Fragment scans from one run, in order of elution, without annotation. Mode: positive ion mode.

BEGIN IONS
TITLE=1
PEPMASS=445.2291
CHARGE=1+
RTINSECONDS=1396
69.902 44
185.000 27
199.142 47
200.990 34
213.149 89
224.975 26
245.166 100
314.242 49
344.210 66
359.004 44
END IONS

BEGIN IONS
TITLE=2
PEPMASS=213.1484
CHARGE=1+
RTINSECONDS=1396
102.958 15
106.984 15
109.123 21
111.013 17
120.961 15
124.976 100
135.055 12
149.024 14
152.913 24
194.947 33
END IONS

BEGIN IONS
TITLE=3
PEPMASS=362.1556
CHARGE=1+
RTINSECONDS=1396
73.960 11
88.086 18
100.062 14
115.926 9
122.976 10
148.006 19
201.026 100
241.075 8
249.291 9
302.141 13
END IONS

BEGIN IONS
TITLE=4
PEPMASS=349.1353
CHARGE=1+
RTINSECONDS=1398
59.890 11
69.996 9
112.109 7
115.977 12
130.069 10
158.086 12
175.032 100
235.125 8
236.054 10
245.027 15
END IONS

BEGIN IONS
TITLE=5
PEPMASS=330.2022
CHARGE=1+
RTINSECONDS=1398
86.043 10
90.937 28
101.063 11
116.003 43
142.117 15
143.076 9
148.892 28
187.114 100
223.021 8
224.948 27
END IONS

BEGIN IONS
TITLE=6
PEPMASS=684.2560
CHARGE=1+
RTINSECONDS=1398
84.990 66
90.984 17
97.071 16
126.979 64
145.004 100
149.056 9
162.921 48
192.825 12
284.987 13
303.158 10
END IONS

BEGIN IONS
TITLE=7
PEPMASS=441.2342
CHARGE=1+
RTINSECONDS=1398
69.923 57
116.046 25
168.987 76
188.866 20
195.112 19
197.126 24
211.037 21
213.087 83
245.047 53
342.093 100
END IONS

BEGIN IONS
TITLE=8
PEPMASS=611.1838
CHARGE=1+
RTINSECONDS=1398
72.991 36
90.941 41
221.028 70
222.147 48
281.077 35
285.005 80
286.191 39
299.988 39
355.021 82
356.127 100
END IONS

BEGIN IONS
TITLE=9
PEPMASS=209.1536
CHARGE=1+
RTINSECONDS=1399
95.110 61
107.068 100
108.972 62
121.066 99
123.037 57
133.057 80
135.051 58
148.962 100
191.125 67
209.152 97
END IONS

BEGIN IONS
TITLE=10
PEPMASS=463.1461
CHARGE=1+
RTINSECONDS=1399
72.954 17
73.951 13
90.986 18
148.923 28
149.986 15
226.223 12
341.070 12
341.945 52
359.040 85
359.954 100
END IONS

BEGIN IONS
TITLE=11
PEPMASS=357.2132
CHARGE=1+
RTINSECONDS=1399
115.988 35
128.947 34
169.008 36
196.110 88
197.135 100
214.088 77
224.037 19
226.081 21
280.918 30
325.057 20
END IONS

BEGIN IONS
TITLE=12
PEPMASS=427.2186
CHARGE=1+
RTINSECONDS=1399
169.045 49
170.894 17
185.091 19
187.207 20
213.029 60
215.032 28
231.038 64
294.145 26
328.089 100
337.019 25
END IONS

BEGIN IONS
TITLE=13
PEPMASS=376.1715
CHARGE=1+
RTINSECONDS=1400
85.991 40
102.029 13
128.910 13
133.926 12
141.011 11
147.969 10
182.993 11
196.999 42
201.034 100
215.056 35
END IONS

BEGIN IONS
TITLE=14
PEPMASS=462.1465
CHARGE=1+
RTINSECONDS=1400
72.954 14
90.896 15
148.976 21
159.018 9
166.956 12
224.918 14
324.987 9
341.038 47
358.939 100
429.007 6
END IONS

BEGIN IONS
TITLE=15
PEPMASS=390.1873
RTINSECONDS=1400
83.948 62
102.038 52
131.993 100
195.018 67
197.131 65
213.027 63
231.086 78
241.085 42
243.130 55
284.928 46
END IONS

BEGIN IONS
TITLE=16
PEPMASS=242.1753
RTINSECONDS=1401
100.106 5
123.071 10
128.075 6
130.152 7
142.080 100
148.951 9
186.176 73
189.046 10
196.071 7
207.179 8
END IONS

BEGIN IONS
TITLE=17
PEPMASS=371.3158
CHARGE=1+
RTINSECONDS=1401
56.986 18
70.944 22
73.075 12
101.008 77
110.964 79
128.976 100
146.971 54
284.837 13
293.153 20
339.059 16
END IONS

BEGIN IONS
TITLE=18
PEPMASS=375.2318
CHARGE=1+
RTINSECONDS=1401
85.936 100
86.940 28
115.992 8
132.023 7
166.956 7
197.165 7
216.160 8
232.028 18
295.245 7
329.099 9
END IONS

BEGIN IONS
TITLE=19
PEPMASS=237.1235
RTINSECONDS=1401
95.024 17
105.140 13
120.061 100
121.073 14
123.067 16
132.968 22
159.000 16
166.016 26
205.144 18
222.967 35
END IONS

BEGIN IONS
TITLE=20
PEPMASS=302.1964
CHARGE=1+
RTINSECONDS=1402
82.949 3
84.964 5
102.048 3
123.065 7
144.975 21
158.987 3
162.051 22
165.099 3
202.067 100
223.930 5
END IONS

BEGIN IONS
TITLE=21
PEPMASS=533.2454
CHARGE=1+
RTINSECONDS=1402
95.053 18
97.048 6
138.133 6
186.029 15
203.981 26
227.205 4
286.229 7
330.203 4
430.175 14
489.283 100
END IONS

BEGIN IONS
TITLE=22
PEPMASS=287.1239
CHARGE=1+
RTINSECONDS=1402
69.034 3
69.945 52
98.897 5
111.987 100
124.905 3
140.067 18
161.008 3
255.045 2
END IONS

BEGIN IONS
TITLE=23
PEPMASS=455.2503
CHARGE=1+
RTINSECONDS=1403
70.065 44
86.034 29
116.086 20
183.084 75
195.186 20
211.146 55
229.065 23
245.065 88
302.991 19
342.085 100
END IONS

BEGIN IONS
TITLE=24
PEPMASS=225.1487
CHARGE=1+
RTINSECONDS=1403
94.954 51
109.076 42
119.024 39
121.038 50
123.010 100
147.057 41
149.084 59
160.997 53
189.084 59
207.030 74
END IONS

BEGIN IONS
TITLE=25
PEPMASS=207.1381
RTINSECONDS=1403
68.943 64
95.049 53
104.991 62
119.121 54
123.029 79
146.952 100
149.032 70
151.048 46
179.170 48
189.084 97
END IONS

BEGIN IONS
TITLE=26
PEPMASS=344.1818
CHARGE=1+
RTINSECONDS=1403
86.038 28
100.075 13
116.059 91
141.017 8
155.978 10
201.014 100
232.884 12
236.990 14
241.049 14
327.181 35
END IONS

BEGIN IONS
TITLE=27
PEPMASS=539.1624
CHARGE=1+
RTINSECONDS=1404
148.944 57
166.877 33
282.058 58
283.997 46
299.283 74
300.148 100
301.139 77
301.989 71
346.889 42
348.015 33
END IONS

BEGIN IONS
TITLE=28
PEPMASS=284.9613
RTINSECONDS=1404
62.911 100
94.984 37
98.869 93
125.003 36
137.015 29
142.003 55
152.968 46
161.016 52
211.146 26
224.905 53
END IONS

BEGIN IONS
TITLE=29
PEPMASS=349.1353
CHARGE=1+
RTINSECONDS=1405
59.889 15
70.018 6
115.887 17
158.017 8
174.987 100
234.949 6
236.027 10
245.043 9
289.091 7
331.136 6
END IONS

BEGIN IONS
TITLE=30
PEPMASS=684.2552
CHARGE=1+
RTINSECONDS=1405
84.899 65
90.955 20
96.898 15
126.939 100
145.036 70
163.072 13
222.896 11
271.148 11
359.046 12
447.012 12
END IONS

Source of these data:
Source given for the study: grassland soil
Instrument: Orbitrap Fusion
Study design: Water extract of grassland soil from a prairie biological station was analysed by LC-MS as a tutorial dataset.
Preparation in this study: Soil extracted with water; analysed by LC-MS on an Orbitrap Fusion.
Setting: prairie grassland
Extract: water
Material: soil
Method: Orbitrap Fusion
Data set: Konza Prairie soil LCMS analysis
